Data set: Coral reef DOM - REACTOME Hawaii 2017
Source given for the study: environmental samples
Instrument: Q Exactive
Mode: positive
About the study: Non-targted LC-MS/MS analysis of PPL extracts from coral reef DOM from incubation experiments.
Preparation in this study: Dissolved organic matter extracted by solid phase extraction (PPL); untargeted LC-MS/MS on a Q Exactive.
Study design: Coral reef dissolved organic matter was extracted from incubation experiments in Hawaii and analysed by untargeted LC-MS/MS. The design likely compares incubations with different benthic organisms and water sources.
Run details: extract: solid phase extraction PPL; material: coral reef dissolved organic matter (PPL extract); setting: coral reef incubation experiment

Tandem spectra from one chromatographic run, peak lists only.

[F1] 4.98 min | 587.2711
83.0493:3 297.1667:2 315.1778:4 333.1881:2 355.2094:3 373.2201:12 391.2304:4 413.2513:3 431.2616:19 447.2559:3 449.2725:19 453.1760:3 489.3037:36 511.2184:4 529.2277:2 569.2620:2 587.2709:100

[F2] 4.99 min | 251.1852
99.0806:6 115.0754:8 117.0911:100 135.1017:4 175.1330:12 251.1857:14

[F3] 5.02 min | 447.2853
84.0792:2 99.0785:4 102.0894:23 102.0969:4 135.0783:4 139.0039:3 164.1072:17 165.1082:12 173.0962:3 191.1066:3 330.2065:3 340.2276:24 356.2224:4 372.2179:3 386.2329:54 429.2742:2 432.2614:4 447.2867:100

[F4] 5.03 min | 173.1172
75.0443:21 79.0544:8 87.0805:9 97.0648:100 115.0754:85

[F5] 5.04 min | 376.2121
84.0809:12 102.0914:21 107.0492:16 145.0648:12 181.0860:4 358.2016:1 376.2121:100

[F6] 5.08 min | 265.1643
91.0390:11 117.0910:10 131.0703:100 149.0810:6

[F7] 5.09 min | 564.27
119.0492:14 164.1071:100 173.0962:5 177.1149:5 208.1333:10

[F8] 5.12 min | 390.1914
84.0809:11 102.0914:19 107.0491:11 145.0648:12 195.0653:10 344.1860:1 372.1816:1 390.1910:100

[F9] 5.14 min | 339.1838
75.0266:12 81.0701:10 83.0492:4 87.0264:8 87.0441:7 91.0213:17 97.0649:6 99.0805:23 101.0420:8 103.0212:5 113.0420:16 115.0754:22 117.0547:56 117.0910:69 129.0369:22 131.0526:18 143.1068:16 145.0319:8 147.0475:100 161.0810:5 175.1330:22 179.0918:5 187.0788:8 205.0895:24 263.1307:6 265.1467:6 321.1725:30

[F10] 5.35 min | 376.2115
84.0808:8 102.0912:36 107.0490:15 133.0646:3 145.0646:11 181.0857:5 208.1330:10 358.2011:3 376.2115:100

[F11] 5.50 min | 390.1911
84.0809:6 93.0102:1 101.0598:4 102.0914:21 107.0492:6 145.0649:8 151.0521:1 195.0653:7 208.1335:3 281.1170:10 313.1439:1 326.1765:1 344.1863:5 372.1813:4 390.1914:100

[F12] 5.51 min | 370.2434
83.0493:13 99.0805:5 101.0598:57 103.0390:49 115.0754:12 117.0910:100 121.0496:6 159.0655:6 161.0810:42 175.1330:33 179.0916:7 219.1229:7 233.1748:4 237.1333:6 309.2263:5 353.2174:19

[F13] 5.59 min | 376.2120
84.0809:8 102.0914:37 105.0699:4 107.0491:2 121.0648:2 133.0648:28 145.0649:6 208.1334:3 358.2017:6 376.2120:100

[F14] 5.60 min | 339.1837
75.0266:7 91.0213:11 115.0755:6 117.0911:31 145.0320:11 147.0476:100 165.0582:7 175.1331:5 205.0896:20

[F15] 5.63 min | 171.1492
83.0856:12 89.0710:76 171.1492:100

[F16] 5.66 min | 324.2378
75.0443:27 97.0648:17 99.0804:5 113.0597:6 115.0754:78 117.0910:30 133.0859:29 173.1173:11 175.1329:7 191.1278:10 307.2110:100

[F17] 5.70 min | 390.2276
88.0758:21 102.0914:1 107.0491:2 135.0804:32 173.0962:16 209.1173:17 372.2173:1 390.2277:100

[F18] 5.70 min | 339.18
75.0266:5 91.0213:9 117.0911:19 129.0183:5 145.0319:16 147.0475:100 165.0582:6 205.0895:14

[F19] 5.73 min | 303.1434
129.0183:100 139.0027:10 147.0289:6 157.0133:22 183.0653:12 185.0810:49 203.0916:9 285.1331:6

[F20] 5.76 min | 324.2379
75.0443:16 97.0648:6 99.0804:4 115.0754:27 117.0910:28 133.0859:19 173.1173:6 175.1329:6 191.1278:7 307.2110:100

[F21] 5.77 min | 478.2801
84.0809:7 102.0914:17 107.0493:1 119.0492:1 135.0805:10 151.0216:1 161.0960:1 164.1071:5 173.0963:10 191.1071:1 196.0788:2 209.1179:1 283.1538:2 460.2688:2 478.2804:100

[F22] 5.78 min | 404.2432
84.0809:9 102.0913:19 107.0492:1 135.0804:15 173.0962:11 209.1173:7 386.2326:1 404.2434:100

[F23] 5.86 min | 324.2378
75.0443:23 97.0649:12 99.0805:6 113.0598:8 115.0754:49 117.0911:23 133.0860:28 145.0860:11 173.1173:10 175.1330:5 191.1279:12 307.2111:100

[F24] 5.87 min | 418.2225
84.0808:12 102.0912:25 107.0489:2 135.0803:12 173.0960:13 223.0964:19 372.2170:1 400.2117:1 418.2214:100

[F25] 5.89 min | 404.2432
84.0809:10 102.0914:20 107.0491:2 135.0805:14 145.0648:1 173.0962:10 209.1174:7 404.2444:100

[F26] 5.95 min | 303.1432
111.0077:4 129.0183:100 139.0026:24 147.0288:6 157.0133:52 183.0653:21 185.0809:38 213.0758:7 257.1382:9 285.1328:6

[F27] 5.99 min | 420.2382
84.0809:2 88.0758:3 102.0914:7 107.0492:2 135.0805:27 173.0962:2 191.1066:2 209.1174:14 402.2290:2 420.2399:100

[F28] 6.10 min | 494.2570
84.0809:7 102.0914:22 135.0805:5 147.0475:1 165.0581:10 173.0962:9 191.1069:1 223.0968:7 250.1026:2 264.0863:1 265.1068:2 420.2211:1 476.2471:4 494.2575:100

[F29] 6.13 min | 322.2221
75.0443:24 83.0493:6 87.0441:14 97.0648:9 101.0597:7 113.0597:15 115.0754:7 129.0546:100 131.0703:29 171.1016:5 187.0965:8 189.1122:53 247.1540:21 305.1953:47 322.2225:12

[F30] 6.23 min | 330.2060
84.0809:10 102.0914:21 107.0491:2 135.0805:22 178.1230:1 267.1377:9 330.2063:100

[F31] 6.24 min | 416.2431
84.0809:14 102.0914:32 173.0962:8 189.0910:23 221.1174:11 384.2172:100 416.2433:80

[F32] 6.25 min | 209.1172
107.0491:16 135.0804:100 209.1173:13

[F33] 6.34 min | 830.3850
83.0493:5 105.0698:4 133.0648:10 135.0804:8 149.0598:5 151.0754:9 178.1227:73 194.1176:100 812.3747:8

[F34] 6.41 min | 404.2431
84.0808:5 100.0756:3 102.0913:44 145.0647:3 173.0961:10 236.1644:68 404.2432:100

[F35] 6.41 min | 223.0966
107.0492:22 135.0804:100 223.0967:60

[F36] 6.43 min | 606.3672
105.0699:4 115.0753:4 133.0648:11 135.0804:6 151.0755:18 163.0754:5 173.0963:4 178.1227:52 208.1333:100 574.3412:9

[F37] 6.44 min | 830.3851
83.0492:4 105.0698:5 133.0647:11 135.0804:8 151.0753:9 178.1226:83 194.1175:100 812.3748:8

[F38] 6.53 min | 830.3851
83.0492:5 105.0699:5 133.0648:12 135.0804:9 151.0754:9 173.0962:5 178.1227:82 194.1176:100 812.3747:10

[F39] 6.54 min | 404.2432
84.0809:3 91.0542:5 102.0913:8 119.0491:67 131.0491:6 149.0597:12 161.0961:54 173.0961:4 191.1066:6 196.1332:4 209.1172:5 404.2433:100

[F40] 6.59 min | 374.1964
84.0809:13 102.0914:23 106.9785:1 145.0649:12 179.0704:23 251.1063:2 356.1860:1 374.1963:100
